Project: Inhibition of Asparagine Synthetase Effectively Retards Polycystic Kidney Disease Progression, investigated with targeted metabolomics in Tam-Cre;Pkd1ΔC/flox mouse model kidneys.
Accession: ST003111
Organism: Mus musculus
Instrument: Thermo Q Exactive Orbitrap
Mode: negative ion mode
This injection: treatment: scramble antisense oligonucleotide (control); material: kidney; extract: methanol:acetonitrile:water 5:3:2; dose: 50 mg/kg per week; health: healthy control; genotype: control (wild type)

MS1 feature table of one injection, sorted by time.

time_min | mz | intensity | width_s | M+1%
1.76 | 192.067 | 1.2e5 | 1 | -
1.76 | 174.059 | 1.1e5 | 1 | -
1.77 | 106.041 | 3.0e5 | 5 | -
1.77 | 447.093 | 2.1e5 | 1 | 27
1.77 | 445.078 | 6.5e4 | 1 | -
1.77 | 834.759 | 6.3e4 | 1 | -
1.77 | 294.084 | 6.0e4 | 1 | -
1.77 | 287.023 | 2.5e5 | 1 | -
1.77 | 243.077 | 1.8e5 | 1 | -
1.77 | 201.113 | 1.1e5 | 2 | -
1.77 | 243.171 | 1.0e5 | 2 | -
1.77 | 385.187 | 6.4e4 | 1 | -
1.77 | 213.012 | 6.2e4 | 1 | -
1.78 | 171.048 | 9.8e4 | 4 | -
1.78 | 179.065 | 6.6e4 | 2 | -
1.78 | 153.019 | 6.5e4 | 1 | -
1.78 | 178.067 | 7.4e5 | 2 | 14
1.78 | 261.134 | 2.2e5 | 1 | -
1.78 | 268.155 | 9.7e4 | 1 | -
1.79 | 207.012 | 3.0e5 | 1 | -
1.79 | 445.603 | 1.2e5 | 1 | -
1.79 | 377.197 | 8.3e4 | 2 | -
1.79 | 253.018 | 7.1e4 | 1 | -
1.79 | 333.008 | 7.1e5 | 1 | -
1.79 | 357.141 | 1.8e5 | 2 | -
1.79 | 403.140 | 1.5e5 | 1 | -
1.79 | 186.073 | 1.4e5 | 2 | 21
1.79 | 320.150 | 1.3e5 | 1 | 25
1.79 | 176.047 | 8.9e4 | 1 | -
1.79 | 168.989 | 5.2e5 | 1 | -
1.79 | 424.928 | 4.3e5 | 1 | 11
1.79 | 356.103 | 4.2e5 | 1 | -
1.79 | 371.157 | 3.9e5 | 1 | 17
1.79 | 408.914 | 3.8e5 | 1 | -
1.79 | 212.979 | 3.0e5 | 1 | -
1.79 | 296.082 | 2.8e5 | 1 | -
1.79 | 400.883 | 2.1e5 | 1 | -
1.79 | 422.930 | 2.0e5 | 1 | -
1.79 | 157.087 | 1.9e5 | 11 | -
1.79 | 427.902 | 1.9e5 | 1 | -
1.79 | 277.156 | 1.9e5 | 1 | -
1.79 | 134.047 | 1.6e5 | 1 | -
1.79 | 193.080 | 1.6e5 | 1 | -
1.79 | 402.881 | 1.5e5 | 1 | -
1.79 | 398.885 | 9.9e4 | 1 | -
1.79 | 429.900 | 8.9e4 | 1 | -
1.79 | 473.260 | 8.8e4 | 1 | -
1.79 | 425.904 | 8.7e4 | 1 | -
1.79 | 296.045 | 8.7e4 | 1 | -
1.79 | 231.124 | 7.8e4 | 2 | -
1.79 | 273.171 | 7.3e4 | 1 | -
1.79 | 224.919 | 6.7e4 | 1 | -
1.79 | 332.059 | 5.8e4 | 1 | -
1.79 | 446.197 | 5.8e4 | 1 | -
1.80 | 362.719 | 7.2e5 | 1 | -
1.80 | 360.721 | 5.9e5 | 1 | -
1.80 | 385.172 | 3.6e5 | 1 | 17
1.80 | 537.234 | 3.4e5 | 1 | -
1.80 | 459.618 | 3.3e5 | 1 | 34
1.80 | 337.039 | 2.5e5 | 1 | 15
1.80 | 287.150 | 2.5e5 | 2 | -
1.80 | 251.969 | 2.1e5 | 1 | -
1.80 | 358.723 | 2.0e5 | 1 | -
1.80 | 359.186 | 1.8e5 | 1 | -
1.80 | 399.188 | 1.5e5 | 1 | -
1.80 | 403.197 | 1.3e5 | 2 | -
1.80 | 159.103 | 1.1e5 | 2 | -
1.80 | 503.271 | 1.1e5 | 1 | -
1.80 | 213.113 | 9.0e4 | 5 | -
1.80 | 351.018 | 8.2e4 | 1 | -
1.80 | 517.285 | 8.1e4 | 1 | -
1.80 | 200.088 | 7.5e4 | 1 | -
1.80 | 355.045 | 6.9e4 | 1 | -
1.80 | 471.618 | 6.3e4 | 1 | -
1.80 | 215.129 | 5.2e5 | 2 | 14
1.80 | 112.986 | 5.1e5 | 10 | -
1.80 | 589.707 | 2.6e5 | 1 | 51
1.80 | 381.124 | 2.4e5 | 1 | -
1.80 | 472.626 | 1.2e5 | 1 | -
1.80 | 588.700 | 1.1e5 | 1 | -
1.80 | 547.297 | 1.1e5 | 1 | -
1.80 | 239.129 | 9.5e4 | 2 | -
1.80 | 200.129 | 9.1e4 | 2 | -
1.80 | 244.985 | 7.3e4 | 1 | -
1.80 | 521.239 | 5.8e4 | 1 | -
1.81 | 512.269 | 6.2e5 | 1 | 31
1.81 | 236.096 | 3.6e5 | 1 | -
1.81 | 234.064 | 2.8e5 | 1 | 26
1.81 | 207.106 | 2.6e5 | 1 | -
1.81 | 377.070 | 2.3e5 | 1 | -
1.81 | 485.634 | 1.6e5 | 1 | -
1.81 | 297.147 | 1.6e5 | 1 | -
1.81 | 242.070 | 1.1e5 | 1 | -
1.81 | 361.202 | 1.1e5 | 2 | -
1.81 | 307.130 | 1.1e5 | 1 | -
1.81 | 161.046 | 1.1e5 | 27 | -
1.81 | 273.134 | 9.0e4 | 5 | -
1.81 | 165.056 | 9.0e4 | 2 | -
1.81 | 635.349 | 7.1e4 | 1 | -
1.81 | 122.025 | 7.0e4 | 9 | -
1.81 | 275.150 | 6.8e4 | 2 | -
1.81 | 183.103 | 6.8e4 | 7 | -
1.81 | 300.091 | 6.5e4 | 1 | -
1.81 | 276.127 | 6.2e4 | 2 | -
1.81 | 214.145 | 5.0e5 | 2 | 12
1.81 | 227.129 | 4.3e5 | 1 | -
1.81 | 483.152 | 2.2e5 | 1 | -
1.81 | 247.072 | 2.1e5 | 1 | 28
1.81 | 415.197 | 1.7e5 | 2 | -
1.81 | 473.634 | 1.6e5 | 1 | -
1.81 | 202.091 | 1.1e5 | 2 | -
1.81 | 246.117 | 9.8e4 | 1 | -
1.81 | 193.090 | 8.5e4 | 2 | -
1.81 | 226.145 | 7.0e4 | 1 | -
1.81 | 508.655 | 6.6e4 | 1 | -
1.82 | 249.078 | 7.1e5 | 1 | 33
1.82 | 101.024 | 1.7e5 | 27 | -
1.82 | 255.070 | 1.3e5 | 1 | -
1.82 | 193.087 | 1.2e5 | 2 | -
1.82 | 269.139 | 1.1e5 | 3 | -
1.82 | 243.124 | 9.5e4 | 7 | -
1.82 | 172.106 | 9.1e4 | 2 | -
1.82 | 269.151 | 6.9e4 | 1 | -
1.82 | 524.741 | 3.0e5 | 1 | -
1.82 | 519.149 | 2.5e5 | 1 | -
1.82 | 522.743 | 2.4e5 | 1 | -
1.82 | 499.650 | 2.2e5 | 1 | -
1.82 | 281.143 | 2.2e5 | 2 | -
1.82 | 526.739 | 1.6e5 | 1 | -
1.82 | 257.139 | 1.4e5 | 4 | -
1.82 | 293.179 | 1.3e5 | 5 | -
1.82 | 235.098 | 8.3e4 | 1 | -
1.82 | 161.064 | 7.8e4 | 3 | -
1.82 | 580.702 | 6.5e4 | 2 | -
1.82 | 211.098 | 6.3e4 | 4 | -
1.83 | 509.808 | 7.5e5 | 1 | -
1.83 | 503.815 | 6.9e5 | 2 | 11
1.83 | 127.001 | 5.5e5 | 11 | -
1.83 | 442.817 | 3.5e5 | 1 | -
1.83 | 487.650 | 3.4e5 | 1 | 51
1.83 | 329.191 | 3.0e5 | 1 | -
1.83 | 444.815 | 2.9e5 | 1 | -
1.83 | 484.786 | 2.7e5 | 1 | -
1.83 | 560.753 | 1.9e5 | 1 | -
1.83 | 562.751 | 1.8e5 | 1 | -
1.83 | 542.742 | 1.6e5 | 1 | -
1.83 | 524.657 | 1.5e5 | 2 | 48
1.83 | 440.819 | 1.4e5 | 1 | -
1.83 | 544.740 | 1.4e5 | 1 | -
1.83 | 511.183 | 1.2e5 | 1 | -
1.83 | 322.038 | 1.2e5 | 1 | -
1.83 | 558.808 | 1.1e5 | 1 | -
1.83 | 581.710 | 1.1e5 | 1 | -
1.83 | 664.891 | 1.1e5 | 1 | -
1.83 | 556.810 | 9.7e4 | 1 | -
1.83 | 285.126 | 7.6e4 | 2 | -
1.83 | 209.085 | 7.1e4 | 2 | -
1.83 | 239.068 | 6.4e4 | 5 | -
1.83 | 85.030 | 5.7e4 | 19 | -
1.83 | 175.080 | 4.0e5 | 4 | 9
1.83 | 417.213 | 2.9e5 | 1 | 22
1.83 | 363.060 | 2.5e5 | 3 | -
1.83 | 157.069 | 2.3e5 | 3 | -
1.83 | 298.156 | 2.3e5 | 2 | -
1.83 | 115.076 | 2.3e5 | 2 | -
1.83 | 279.127 | 1.8e5 | 2 | -
1.83 | 194.906 | 1.7e5 | 5 | -
1.83 | 512.657 | 1.5e5 | 1 | 76
1.83 | 262.096 | 1.4e5 | 2 | -
1.83 | 666.889 | 1.1e5 | 1 | -
1.83 | 235.137 | 9.3e4 | 1 | -
1.83 | 223.101 | 7.5e4 | 3 | -
1.83 | 283.119 | 7.3e4 | 8 | -
1.83 | 329.124 | 6.1e4 | 2 | -
1.84 | 500.657 | 5.5e5 | 1 | 42
1.84 | 245.139 | 2.7e5 | 2 | -
1.84 | 380.051 | 2.2e5 | 3 | -
1.84 | 498.289 | 1.6e5 | 1 | 34
1.84 | 331.140 | 1.6e5 | 3 | -
1.84 | 329.161 | 1.5e5 | 4 | -
1.84 | 307.195 | 1.4e5 | 5 | -
1.84 | 253.145 | 1.4e5 | 1 | -
1.84 | 269.085 | 1.3e5 | 1 | -
1.84 | 185.082 | 1.3e5 | 5 | -
1.84 | 301.121 | 9.5e4 | 1 | -
1.84 | 375.166 | 8.9e4 | 2 | -
1.84 | 289.129 | 8.8e4 | 5 | -
1.84 | 287.114 | 7.6e4 | 5 | -
1.84 | 285.092 | 6.9e4 | 4 | -
1.84 | 239.095 | 6.8e4 | 5 | -
1.84 | 288.083 | 6.4e4 | 6 | -
1.84 | 536.656 | 6.2e4 | 1 | -
1.84 | 537.665 | 6.6e5 | 2 | 57
1.84 | 173.118 | 3.1e5 | 4 | -
1.84 | 335.060 | 3.0e5 | 1 | -
1.84 | 300.043 | 2.8e5 | 3 | 13
1.84 | 353.032 | 2.0e5 | 4 | -
1.84 | 93.001 | 1.7e5 | 5 | -
1.84 | 271.119 | 1.1e5 | 3 | -
1.84 | 321.081 | 7.6e4 | 5 | -
